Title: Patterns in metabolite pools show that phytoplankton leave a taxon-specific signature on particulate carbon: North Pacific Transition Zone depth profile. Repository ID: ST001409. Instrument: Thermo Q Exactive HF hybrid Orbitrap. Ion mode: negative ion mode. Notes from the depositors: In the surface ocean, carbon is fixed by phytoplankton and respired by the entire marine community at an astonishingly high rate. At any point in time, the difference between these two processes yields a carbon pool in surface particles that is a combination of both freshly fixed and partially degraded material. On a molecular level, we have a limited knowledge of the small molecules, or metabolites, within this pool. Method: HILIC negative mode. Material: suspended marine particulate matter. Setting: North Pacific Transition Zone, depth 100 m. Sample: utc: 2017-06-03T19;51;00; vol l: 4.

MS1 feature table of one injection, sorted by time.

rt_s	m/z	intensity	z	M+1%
198	226.054	1.1e5	-	-
199	61.018	4.2e5	-	-
199	214.833	3.6e5	-	-
199	196.867	1.9e5	-	-
200	60.974	2.2e5	-	-
200	338.910	1.4e5	-	-
201	205.867	4.5e5	-	-
201	129.055	1.5e5	-	-
201	127.897	1.0e5	-	-
201	212.835	3.5e5	-	-
201	143.034	1.7e5	-	-
202	60.957	3.8e5	-	-
202	125.899	2.6e5	-	-
203	60.957	3.2e5	-	-
204	132.056	3.8e5	-	-
204	123.055	1.7e5	-	-
204	81.045	1.7e5	-	-
204	171.066	1.3e5	-	-
205	272.019	1.2e5	-	-
206	238.128	1.5e5	-	-
206	104.042	9.0e4	-	-
207	91.039	1.5e5	-	-
208	60.977	1.6e5	-	-
210	95.979	8.6e4	-	-
212	61.027	3.7e5	-	-
212	89.023	1.3e5	-	-
212	312.012	1.6e5	-	-
213	196.910	3.0e5	-	-
213	88.003	1.2e5	-	-
214	61.017	4.1e5	-	-
215	60.974	1.9e5	-	-
215	144.975	1.6e5	-	-
219	61.004	1.7e5	-	-
219	79.956	1.2e5	-	-
220	167.053	1.3e5	-	-
221	107.035	4.1e5	-	-
221	284.268	1.9e5	-	-
222	199.170	1.4e5	-	-
222	91.039	1.4e5	-	-
223	169.069	4.2e5	-	-
223	84.008	4.0e5	-	-
223	227.577	2.1e5	-	-
223	129.055	1.4e5	-	-
224	355.099	1.5e5	-	-
226	137.940	1.4e5	-	-
226	98.024	1.3e5	-	-
227	137.035	4.2e5	-	-
227	145.051	3.9e5	-	-
227	91.029	3.3e5	-	-
227	124.051	3.2e5	-	-
227	86.024	3.0e5	-	-
227	148.051	2.3e5	-	-
227	110.035	1.9e5	-	-
231	226.054	1.2e5	-	-
232	114.935	3.7e5	-	-
232	103.998	1.4e5	-	-
233	199.170	1.4e5	-	-
233	117.018	8.0e4	-	-
234	60.975	1.9e5	-	-
234	157.015	1.5e5	-	-
236	112.985	1.3e5	-	-
236	93.045	1.2e5	-	-
237	355.099	1.5e5	-	-
238	88.003	1.3e5	-	-
238	169.069	1.3e5	-	-
239	144.975	1.0e5	-	-
240	256.086	1.6e5	-	-
240	336.328	1.1e5	-	-
243	61.009	2.1e5	-	-
243	129.091	2.0e5	-	-
243	134.035	1.5e5	-	-
244	123.901	1.4e5	-	-
244	312.012	1.1e5	-	-
244	112.998	1.1e5	-	-
245	227.572	2.4e5	-	-
245	129.055	1.8e5	-	-
245	101.023	1.4e5	-	-
245	91.039	1.0e5	-	-
247	137.940	1.1e5	-	-
248	110.035	2.0e5	-	-
248	111.019	1.1e5	-	-
248	158.008	8.2e4	-	-
249	60.957	2.6e5	-	-
251	104.042	1.3e5	-	-
252	61.037	1.5e5	-	-
252	226.054	1.2e5	-	-
253	60.974	2.0e5	-	-
253	110.975	1.8e5	-	-
254	60.978	2.0e5	-	-
254	272.019	1.3e5	-	-
255	186.007	2.0e5	-	-
255	171.066	1.4e5	-	-
257	144.975	9.2e4	-	-
258	91.029	3.8e5	-	-
258	92.024	3.3e5	-	-
258	134.035	1.7e5	-	-
258	81.045	1.5e5	-	-
258	199.170	1.1e5	-	-
259	215.074	1.3e5	-	-
260	261.097	1.9e5	-	-
260	249.971	1.6e5	-	-
260	79.956	1.1e5	-	-
260	293.177	7.8e4	-	-
261	227.570	2.2e5	-	-
261	61.011	1.7e5	-	-
261	214.082	9.3e4	-	-
262	98.024	1.3e5	-	-
263	61.010	2.3e5	-	-
263	227.202	2.0e5	-	-
264	98.966	8.6e4	-	-
265	157.015	1.5e5	-	-
267	72.992	1.2e5	-	-
268	116.934	1.5e5	-	-
268	79.956	1.2e5	-	-
272	61.010	1.8e5	-	-
272	112.998	9.5e4	-	-
273	238.109	2.3e5	-	-
273	110.035	1.7e5	-	-
273	193.066	1.7e5	-	-
274	61.009	2.2e5	-	-
274	76.969	1.2e5	-	-
274	226.054	1.1e5	-	-
275	60.974	2.1e5	-	-
275	151.039	1.1e5	-	-
276	249.977	4.3e5	-	-
276	138.019	1.4e5	-	-
276	148.051	1.2e5	-	-
276	336.328	1.1e5	-	-
276	163.062	1.0e5	-	-
278	154.087	1.7e5	-	-
278	100.039	1.3e5	-	-
279	109.040	3.9e5	-	-
279	123.055	2.6e5	-	-
279	134.035	1.8e5	-	-
279	80.916	1.1e5	-	-
279	227.202	1.7e5	-	-
279	124.051	8.4e4	-	-
280	171.066	1.7e5	-	-
280	103.998	9.8e4	-	-
281	89.023	1.7e5	-	-
282	61.004	2.1e5	-	-
283	61.027	4.0e5	-	-
283	227.568	2.1e5	-	-
285	93.000	2.4e5	-	-
286	176.843	1.1e5	-	-
287	60.974	1.8e5	-	-
289	95.979	1.4e5	-	-
289	158.008	8.8e4	-	-
290	81.045	1.6e5	-	-
290	98.024	1.3e5	-	-
290	91.029	1.3e5	-	-
291	134.046	2.9e5	-	-
292	86.024	1.8e5	-	-
293	102.055	1.2e5	-	-
295	71.013	2.1e5	-	-
295	100.960	1.8e5	-	-
295	124.051	1.7e5	-	-
295	61.009	1.7e5	-	-
297	60.957	3.7e5	-	-
297	61.004	2.4e5	-	-
297	79.956	1.3e5	-	-
297	199.170	1.0e5	-	-
298	227.202	1.1e5	-	-
299	100.039	1.3e5	-	-
300	171.066	1.1e5	-	-
302	60.974	1.7e5	-	-
303	103.998	1.1e5	-	-
303	127.897	1.1e5	-	-
304	560.877	2.5e5	-	-
304	227.572	2.5e5	-	-
304	60.979	1.9e5	-	-
306	123.055	1.2e5	-	-
307	216.830	3.2e5	-	-
307	196.867	2.9e5	-	-
307	284.268	2.0e5	-	-
307	80.011	1.8e5	-	-
307	60.978	1.7e5	-	-
308	107.933	1.7e5	-	-
308	129.055	1.5e5	-	-
308	417.839	1.3e5	-	-
309	61.027	3.8e5	-	-
309	100.960	1.9e5	-	-
309	158.911	1.8e5	-	-
309	305.764	1.7e5	-	-
310	194.868	3.3e5	-	-
310	64.000	1.5e5	-	-
310	383.734	1.4e5	-	-
310	283.802	9.5e4	-	-
311	292.802	4.6e5	-	-
311	61.017	3.8e5	-	-
311	296.799	2.4e5	-	-
311	285.800	1.4e5	-	-
311	157.015	1.1e5	-	-
311	303.766	2.5e5	-	-
311	430.836	1.6e5	-	-
311	132.929	1.5e5	-	-
312	207.865	4.7e5	-	-
312	115.939	2.3e5	-	-
312	393.704	2.0e5	-	-
312	308.768	1.9e5	-	-
